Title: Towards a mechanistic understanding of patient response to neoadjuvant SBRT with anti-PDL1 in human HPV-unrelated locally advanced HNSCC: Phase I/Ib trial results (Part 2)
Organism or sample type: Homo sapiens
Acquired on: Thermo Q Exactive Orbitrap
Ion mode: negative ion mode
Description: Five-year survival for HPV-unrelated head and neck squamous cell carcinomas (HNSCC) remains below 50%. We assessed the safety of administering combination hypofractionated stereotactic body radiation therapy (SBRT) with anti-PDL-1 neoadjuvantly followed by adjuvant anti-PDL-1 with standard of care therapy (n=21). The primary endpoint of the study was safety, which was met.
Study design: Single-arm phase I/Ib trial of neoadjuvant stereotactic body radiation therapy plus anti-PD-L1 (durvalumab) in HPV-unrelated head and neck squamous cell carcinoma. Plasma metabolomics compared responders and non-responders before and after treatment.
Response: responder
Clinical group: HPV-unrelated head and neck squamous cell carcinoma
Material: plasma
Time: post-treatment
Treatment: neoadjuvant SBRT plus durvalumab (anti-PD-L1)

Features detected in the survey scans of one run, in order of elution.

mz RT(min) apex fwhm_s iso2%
211.049 2.22 4.2e4 12 -
84.027 2.22 1.6e5 20 -
94.040 2.22 1.1e5 28 -
177.077 2.22 9.4e4 41 -
166.025 2.22 7.5e4 17 -
113.034 2.22 6.3e4 21 -
230.068 2.22 5.3e4 20 -
222.078 2.22 4.6e4 27 -
178.061 2.22 4.4e4 21 -
519.390 2.22 4.3e4 5 -
206.068 2.22 3.9e4 4 -
181.015 2.22 3.6e4 6 -
79.029 2.23 1.9e5 20 -
67.029 2.24 1.3e5 19 -
108.055 2.24 1.0e5 29 -
156.019 2.24 9.9e4 15 -
118.023 2.24 9.4e4 16 -
199.062 2.24 7.8e4 20 -
91.005 2.24 4.9e4 15 -
157.026 2.24 4.4e4 9 -
93.021 2.24 4.0e4 3 -
202.073 2.24 2.0e5 27 -
115.014 2.24 1.9e5 20 -
160.050 2.24 1.8e5 27 -
169.026 2.24 1.5e5 15 -
125.034 2.24 1.4e5 20 -
238.048 2.24 1.3e5 16 -
84.008 2.24 1.3e5 18 -
80.024 2.24 1.3e5 25 -
142.022 2.24 1.1e5 14 -
201.041 2.24 1.1e5 16 -
108.038 2.24 9.5e4 23 -
161.033 2.24 9.0e4 19 -
154.040 2.24 8.5e4 19 -
119.043 2.24 8.1e4 22 -
194.034 2.24 7.0e4 14 -
119.007 2.24 6.6e4 17 -
203.068 2.24 6.3e4 15 -
240.100 2.24 6.2e4 33 -
185.010 2.24 5.7e4 20 -
